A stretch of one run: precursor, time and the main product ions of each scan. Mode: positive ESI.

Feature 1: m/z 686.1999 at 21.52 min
[431.0869, 355]
[361.0258, 387]
[360.0287, 304]
[359.0284, 456]
[357.0676, 478]
[356.0703, 347]
[355.0701, 549]
[343.0155, 855]
[342.0180, 645]
[341.0176, 999]
[281.0509, 235]
[225.0432, 273]
[221.0843, 650]
[149.0448, 380]

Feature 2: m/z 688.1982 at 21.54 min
[431.0865, 269]
[361.0263, 422]
[358.0679, 263]
[357.0676, 506]
[356.0708, 292]
[345.0127, 232]
[344.0153, 527]
[343.0151, 999]
[342.0180, 544]
[341.0175, 430]
[223.0803, 280]
[222.0848, 267]
[221.0844, 413]
[149.0447, 302]

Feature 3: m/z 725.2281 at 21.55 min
[707.6099, 16]
[682.5406, 465]
[681.5227, 999]
[601.6133, 34]
[600.7144, 17]
[583.6097, 37]
[562.5844, 25]
[561.7026, 33]
[459.2302, 25]
[441.3911, 26]
[412.2507, 25]
[387.2966, 29]
[386.3075, 102]
[163.9813, 61]

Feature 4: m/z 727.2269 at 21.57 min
[710.5561, 246]
[709.7432, 171]
[698.6260, 98]
[684.5493, 182]
[683.5400, 999]
[668.7957, 118]
[603.5976, 56]
[592.0096, 76]
[585.5928, 161]
[570.5042, 66]
[453.5259, 80]
[447.2635, 76]
[364.2108, 72]
[313.2729, 109]

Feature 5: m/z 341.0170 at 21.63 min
[327.0337, 28]
[325.0194, 999]
[323.3380, 24]
[285.3125, 20]
[281.2022, 12]
[267.1802, 18]
[265.2383, 12]

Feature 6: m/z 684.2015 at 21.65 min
[429.0883, 342]
[400.9846, 146]
[359.0284, 448]
[355.0700, 558]
[341.0176, 999]
[299.0619, 76]
[285.0096, 117]
[281.0511, 179]
[266.9989, 106]
[225.0430, 179]
[221.0843, 406]
[207.0323, 112]
[149.0448, 195]
[147.0656, 110]

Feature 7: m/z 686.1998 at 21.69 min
[431.0862, 391]
[361.0262, 419]
[360.0289, 256]
[359.0284, 444]
[357.0676, 477]
[356.0708, 313]
[355.0702, 498]
[343.0152, 969]
[342.0182, 587]
[341.0175, 999]
[281.0509, 221]
[225.0429, 290]
[221.0842, 534]
[149.0447, 371]

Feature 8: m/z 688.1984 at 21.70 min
[431.0857, 290]
[361.0260, 432]
[359.0622, 246]
[358.0674, 232]
[357.0678, 490]
[356.0701, 220]
[345.0139, 331]
[344.0154, 431]
[343.0152, 999]
[342.0179, 436]
[341.0173, 359]
[223.0803, 305]
[221.0843, 380]
[149.0448, 299]

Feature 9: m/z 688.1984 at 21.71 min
[433.0682, 814]
[432.0701, 669]
[431.0550, 999]
[430.1072, 317]
[429.0596, 165]
[359.0574, 111]
[358.0865, 105]
[357.0399, 209]
[356.0305, 119]
[355.0571, 71]
[345.0479, 81]
[344.0342, 86]
[343.0043, 135]
[341.9953, 52]

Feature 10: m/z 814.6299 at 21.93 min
[814.6319, 182]
[805.0812, 16]
[796.6680, 54]
[795.6756, 48]
[755.5607, 64]
[754.5687, 266]
[753.5552, 49]
[630.5673, 28]
[629.6345, 17]
[628.6075, 14]
[550.3898, 17]
[186.0517, 30]
[185.0464, 73]
[184.0392, 999]

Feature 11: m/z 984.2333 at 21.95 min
[785.1997, 315]
[730.3338, 247]
[533.8621, 263]
[487.1321, 255]
[475.1322, 240]
[357.0633, 445]
[355.0681, 999]
[347.9505, 257]
[341.0197, 596]
[299.0638, 353]
[281.0498, 447]
[266.9993, 601]
[184.0714, 427]
[147.9066, 259]

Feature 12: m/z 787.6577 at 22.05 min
[769.7258, 237]
[768.5626, 14]
[186.0814, 92]
[185.0483, 290]
[184.0485, 999]

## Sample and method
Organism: Homo sapiens
Study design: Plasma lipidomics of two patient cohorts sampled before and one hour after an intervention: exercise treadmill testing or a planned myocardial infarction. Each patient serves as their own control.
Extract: modified Folch chloroform/methanol
Method: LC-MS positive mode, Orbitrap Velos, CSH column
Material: plasma
Project: From prevention to disease perturbations: A multi-omic assessment of exercise and myocardial infarctions
